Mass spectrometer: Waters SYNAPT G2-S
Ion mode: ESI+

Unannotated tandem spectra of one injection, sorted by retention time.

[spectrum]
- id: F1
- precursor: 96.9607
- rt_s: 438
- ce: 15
mass/charge          RelativeIntensity
66.836               60.01
68.345               100.00
75.407               74.27

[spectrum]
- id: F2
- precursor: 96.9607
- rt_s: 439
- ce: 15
mass/charge          RelativeIntensity
50.545               40.65
51.576               15.44
51.772               41.46
53.387               100.00
57.315               21.14
60.634               15.44
64.202               18.36
70.157               18.70
72.435               12.19
85.198               25.20
85.320               86.18
91.578               21.09
91.688               13.82
91.752               32.52
93.619               78.86

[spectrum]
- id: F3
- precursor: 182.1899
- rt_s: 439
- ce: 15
mass/charge          RelativeIntensity
97.968               76.81
98.962               23.17
99.100               28.05
112.856              18.30
113.080              42.68
134.136              58.54
153.069              18.30
157.087              40.23
167.077              28.05
182.187              100.00

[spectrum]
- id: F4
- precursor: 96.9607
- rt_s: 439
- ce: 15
mass/charge          RelativeIntensity
64.533               100.00

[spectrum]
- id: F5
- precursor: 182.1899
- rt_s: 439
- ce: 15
mass/charge          RelativeIntensity
99.126               23.44
182.189              100.00

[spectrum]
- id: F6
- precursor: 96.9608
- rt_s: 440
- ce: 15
mass/charge          RelativeIntensity
74.139               100.00

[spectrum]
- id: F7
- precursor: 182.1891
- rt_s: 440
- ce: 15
mass/charge          RelativeIntensity
98.962               92.29
101.948              100.00
124.938              72.66
182.187              84.62

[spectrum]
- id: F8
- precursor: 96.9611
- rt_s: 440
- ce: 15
mass/charge          RelativeIntensity
65.916               37.84
74.888               83.79
77.894               100.00
79.942               52.78
92.999               43.24

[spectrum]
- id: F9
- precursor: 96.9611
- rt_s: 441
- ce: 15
mass/charge          RelativeIntensity
61.442               9.12
76.445               29.57
76.575               100.00

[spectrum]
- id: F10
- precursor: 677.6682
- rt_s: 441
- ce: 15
mass/charge          RelativeIntensity
98.001               29.37
129.063              25.88
135.980              55.96
150.067              29.37
215.042              46.85
219.202              32.86
245.287              79.00
256.169              29.37
277.168              30.08
291.216              100.00
304.073              29.37
329.703              30.08
362.145              42.65
371.193              26.56
397.789              32.18
412.763              24.48
463.266              30.08
499.769              26.56
500.282              25.17
501.768              27.27
507.897              32.86
512.468              32.86
512.958              38.45
529.304              29.37
552.281              46.14
566.740              26.56
580.265              26.56
604.778              29.37
660.024              34.96
661.702              62.94
663.555              25.88
664.202              39.16
669.317              65.04
672.885              53.12
674.326              28.66
676.067              45.46

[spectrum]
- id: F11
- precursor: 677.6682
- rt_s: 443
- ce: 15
mass/charge          RelativeIntensity
84.081               69.73
84.099               72.46
95.022               60.89
97.039               37.45
130.104              63.77
147.042              43.48
152.143              39.14
173.132              39.14
180.111              37.67
224.119              55.08
241.134              73.93
242.084              46.31
252.154              37.67
255.169              39.14
285.166              98.54
370.208              72.46
405.996              46.39
451.182              60.89
456.331              39.14
469.259              78.27
485.769              36.23
496.212              49.27
504.124              50.73
529.254              60.89
545.635              42.04
548.409              63.77
561.818              100.00
569.292              62.30
576.605              69.58
583.323              50.73
584.351              47.83
593.636              42.04
635.377              53.61
643.874              39.14
657.323              97.12
661.497              42.04

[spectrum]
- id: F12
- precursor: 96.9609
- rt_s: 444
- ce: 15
mass/charge          RelativeIntensity
50.033               70.21
55.004               28.59
70.919               21.15
71.984               100.00
90.906               14.43

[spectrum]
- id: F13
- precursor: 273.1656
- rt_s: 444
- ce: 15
mass/charge          RelativeIntensity
106.060              12.59
112.899              21.58
132.905              15.11
146.872              17.98
162.939              7.92
165.809              14.39
173.870              5.04
193.873              6.84
193.913              8.63
193.968              6.12
216.895              5.40
217.857              5.40
273.165              100.00

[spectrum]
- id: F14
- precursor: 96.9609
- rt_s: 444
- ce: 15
mass/charge          RelativeIntensity
66.616               100.00
80.390               62.70

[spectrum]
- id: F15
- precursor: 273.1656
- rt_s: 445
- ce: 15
mass/charge          RelativeIntensity
132.903              3.65
148.907              4.34
165.089              13.70
175.843              3.65
201.884              5.02
212.029              4.11
213.793              3.65
224.797              9.81
273.166              100.00

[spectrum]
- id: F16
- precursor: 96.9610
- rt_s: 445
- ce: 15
mass/charge          RelativeIntensity
64.074               100.00
70.023               15.89
74.048               55.13
93.127               15.89

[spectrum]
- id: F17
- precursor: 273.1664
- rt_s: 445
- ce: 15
mass/charge          RelativeIntensity
128.873              2.98
129.880              2.98
148.909              5.57
150.913              3.38
157.029              5.76
157.199              3.78
172.859              5.96
185.048              5.37
186.898              2.98
200.071              5.96
214.854              2.78
226.898              3.98
246.148              4.57
259.026              9.54
273.165              100.00

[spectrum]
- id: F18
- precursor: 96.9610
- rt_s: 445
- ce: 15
mass/charge          RelativeIntensity
80.181               100.00

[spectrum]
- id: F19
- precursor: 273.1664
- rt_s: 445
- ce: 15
mass/charge          RelativeIntensity
72.937               3.93
130.898              4.67
144.868              3.68
144.914              10.57
149.917              4.42
150.911              5.16
158.907              31.93
172.866              5.40
187.986              9.58
191.941              5.16
199.025              4.91
201.883              3.68
207.760              3.68
230.886              7.37
273.166              100.00

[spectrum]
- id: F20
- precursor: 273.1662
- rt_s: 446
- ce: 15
mass/charge          RelativeIntensity
58.889               14.33
60.894               7.13
67.026               6.91
89.116               7.82
102.108              3.47
106.978              4.55
116.929              5.43
125.900              16.28
133.004              16.50
138.969              3.04
143.012              3.91
145.012              4.78
150.966              11.72
156.080              4.34
157.988              4.13
159.064              5.43
172.176              8.03
193.880              3.47
200.933              3.26
204.173              8.69
229.245              8.47
231.092              11.72
235.747              42.55
239.159              5.86
248.912              7.82
256.798              9.34
257.145              6.08
258.739              8.03
273.163              38.31
273.168              100.00

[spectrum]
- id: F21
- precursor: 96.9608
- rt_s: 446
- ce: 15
mass/charge          RelativeIntensity
67.249               100.00
73.599               29.44

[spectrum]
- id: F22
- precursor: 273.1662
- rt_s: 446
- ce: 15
mass/charge          RelativeIntensity
144.869              4.46
148.909              3.53
150.914              3.53
191.939              7.79
193.941              3.16
196.901              3.53
219.078              3.90
220.775              10.21
231.027              5.57
261.252              10.39
273.166              100.00

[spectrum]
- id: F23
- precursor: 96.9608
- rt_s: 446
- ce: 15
mass/charge          RelativeIntensity
87.631               100.00

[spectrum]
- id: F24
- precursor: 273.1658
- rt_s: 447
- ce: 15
mass/charge          RelativeIntensity
54.905               4.11
55.060               2.91
57.018               7.19
71.952               5.82
80.877               9.93
103.903              13.70
110.928              9.76
111.146              7.36
112.008              12.67
113.907              4.62
120.163              10.27
130.896              4.11
133.840              5.11
138.145              13.70
142.869              3.94
149.040              6.16
149.099              3.59
150.914              4.07
151.906              6.16
156.048              3.25
166.062              7.53
169.860              8.05
170.900              3.08
172.874              5.31
175.016              20.54
180.188              5.82
181.092              4.79
201.124              18.15
203.219              7.36
211.982              15.23
223.063              5.99
224.755              6.68
239.876              5.31
250.181              7.19
259.314              3.94
273.166              100.00

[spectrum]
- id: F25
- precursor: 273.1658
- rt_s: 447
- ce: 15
mass/charge          RelativeIntensity
72.935               1.54
128.964              2.68
132.909              2.57
139.863              2.12
140.865              2.03
148.870              2.95
148.909              1.94
166.064              1.38
170.866              1.38
183.114              1.66
192.122              2.77
193.901              1.29
201.044              1.38
201.885              1.48
216.942              2.86
226.925              5.72
232.997              1.75
273.166              100.00

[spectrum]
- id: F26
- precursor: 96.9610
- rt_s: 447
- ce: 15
mass/charge          RelativeIntensity
64.857               100.00

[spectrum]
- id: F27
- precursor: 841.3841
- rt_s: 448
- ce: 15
mass/charge          RelativeIntensity
129.102              30.81
627.366              28.52
665.707              32.62
756.201              99.66
757.803              21.57
761.737              34.23
770.258              22.46
770.440              38.50
770.540              50.78
771.975              19.25
774.064              20.85
774.420              41.36
786.935              19.07
788.278              63.82
791.048              23.71
802.841              60.06
803.870              37.79
807.279              19.79
809.929              19.43
809.945              47.14
811.187              19.43
814.676              100.00
816.286              30.13
817.137              61.47
821.219              23.54
825.225              24.43
827.265              19.07
827.327              31.54
828.466              28.34
829.647              30.66
830.539              31.54
833.857              22.11
834.669              30.66
834.941              33.15
835.151              24.06
838.273              31.91

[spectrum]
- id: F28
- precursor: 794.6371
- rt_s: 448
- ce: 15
mass/charge          RelativeIntensity
87.055               29.86
129.102              81.87
249.175              30.21
303.786              39.55
494.771              40.63
520.300              33.45
574.857              31.42
612.083              37.77
622.027              36.69
654.113              50.00
664.302              30.21
672.685              58.26
687.056              34.18
699.065              30.56
699.391              75.89
700.058              41.71
708.009              58.97
709.824              42.44
710.990              35.96
713.953              60.77
717.937              34.18
726.397              34.18
732.081              36.31
739.901              33.80
744.059              56.10
758.792              53.94
762.581              93.87
768.225              34.18
770.828              33.80
772.414              56.45
772.639              87.39
774.967              35.26
777.425              39.20
785.913              37.39
788.933              33.10
790.640              100.00

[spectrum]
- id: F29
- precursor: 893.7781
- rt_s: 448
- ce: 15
mass/charge          RelativeIntensity
74.061               36.90
129.103              60.88
130.108              42.43
242.819              74.16
380.791              38.01
574.854              46.18
574.869              49.04
631.398              63.95
632.339              44.29
682.669              36.90
699.086              58.32
771.093              61.29
774.462              36.17
824.490              45.93
824.988              40.98
831.125              49.10
839.089              47.23
850.309              71.24
852.911              40.98
861.445              54.25
863.748              52.79
864.977              54.25
868.830              79.34
870.875              40.22
874.020              55.71
874.284              95.58
874.588              60.53
875.480              38.76
881.031              36.90
883.779              73.81
887.142              80.44
888.251              71.95
890.511              36.90
891.590              56.81
891.858              62.75
891.981              100.00

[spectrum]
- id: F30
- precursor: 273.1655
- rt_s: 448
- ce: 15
mass/charge          RelativeIntensity
72.937               7.42
128.869              4.12
143.933              5.73
146.921              8.79
147.911              4.94
162.906              24.16
199.883              7.14
211.998              17.30
212.867              6.59
214.116              6.32
214.985              4.67
219.039              3.85
230.140              8.24
253.001              20.86
257.138              10.71
273.166              100.00
